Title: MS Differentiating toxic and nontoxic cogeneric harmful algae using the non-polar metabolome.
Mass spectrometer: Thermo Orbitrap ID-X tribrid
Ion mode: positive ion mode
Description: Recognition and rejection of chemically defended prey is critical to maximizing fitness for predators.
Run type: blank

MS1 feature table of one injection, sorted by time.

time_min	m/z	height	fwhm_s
0.91	389.251	1.6e5	3
0.91	468.191	1.4e5	6
0.91	845.647	1.3e5	3
0.91	478.245	7.5e4	4
0.91	338.254	7.2e4	3
0.91	444.332	6.7e4	20
0.91	428.322	6.6e4	4
0.91	322.186	6.6e4	3
0.91	472.348	5.7e4	3
0.92	388.321	2.8e5	12
0.92	382.280	2.0e5	4
0.92	530.353	1.1e5	5
0.92	514.337	1.0e5	13
0.92	432.296	1.0e5	11
0.92	456.317	9.6e4	4
0.92	430.316	9.0e4	16
0.92	484.290	7.7e4	10
0.92	474.342	7.1e4	11
0.92	728.351	6.6e4	4
0.92	340.248	6.0e4	8
0.92	542.369	6.0e4	20
0.92	374.290	5.8e4	9
0.92	310.217	5.3e4	4
0.93	486.327	1.5e5	3
0.93	442.301	1.2e5	3
0.93	472.327	1.1e5	16
0.93	500.322	1.1e5	12
0.93	354.249	1.0e5	3
0.93	230.175	1.0e5	3
0.93	512.322	8.5e4	14
0.93	556.348	8.4e4	9
0.93	440.264	7.7e4	8
0.93	460.327	7.2e4	11
0.93	528.353	7.1e4	12
0.93	574.380	6.6e4	3
0.93	458.348	6.5e4	17
0.93	426.306	6.0e4	4
0.93	542.332	6.0e4	8
0.93	349.329	5.9e4	6
0.93	214.180	5.6e4	4
0.93	351.217	5.2e4	10
0.93	438.285	5.2e4	7
0.94	444.296	2.0e5	12
0.94	398.275	1.5e5	3
0.94	390.337	1.4e5	14
0.94	502.337	1.1e5	11
0.94	454.316	1.1e5	11
0.94	440.301	1.1e5	11
0.94	511.422	1.0e5	3
0.94	446.311	9.7e4	10
0.94	530.332	8.8e4	11
0.94	510.135	8.8e4	3
0.94	574.416	8.4e4	3
0.94	468.296	8.1e4	12
0.94	482.311	6.6e4	12
0.94	540.353	6.1e4	14
0.94	530.390	5.3e4	3
0.94	586.359	5.0e4	10
0.95	368.264	1.0e5	3
0.95	486.364	9.6e4	3
0.95	398.290	9.5e4	11
0.95	496.222	9.2e4	6
0.95	552.182	5.2e4	3
0.95	317.161	5.1e4	3
0.96	440.322	3.8e5	4
0.96	346.310	3.3e5	9
0.96	425.311	3.2e5	3
0.96	470.369	2.6e5	4
0.96	414.285	1.9e5	12
0.96	428.301	1.5e5	14
0.96	456.296	1.5e5	11
0.96	416.301	1.2e5	12
0.96	498.343	1.1e5	10
0.96	435.167	1.1e5	2
0.96	429.217	1.0e5	3
0.96	245.168	1.0e5	3
0.96	512.133	9.7e4	3
0.96	306.181	9.5e4	2
0.96	426.285	8.8e4	12
0.96	292.073	7.7e4	2
0.96	544.348	7.1e4	9
0.96	568.195	6.9e4	2
0.96	612.374	6.3e4	9
0.96	638.293	6.1e4	4
0.96	570.364	6.1e4	10
0.96	396.296	5.5e4	4
0.96	558.385	5.2e4	3
0.97	619.479	4.7e5	4
0.97	290.075	1.8e5	3
0.97	187.126	1.8e5	3
0.97	447.293	1.5e5	4
0.97	332.243	7.0e4	4
0.97	407.302	6.2e4	2
0.97	512.358	6.0e4	8
0.97	427.281	5.1e4	5
0.98	664.537	1.5e5	4
0.98	211.169	1.2e5	3
0.98	250.178	9.5e4	3
0.98	193.159	8.5e4	6
0.98	456.332	8.3e4	21
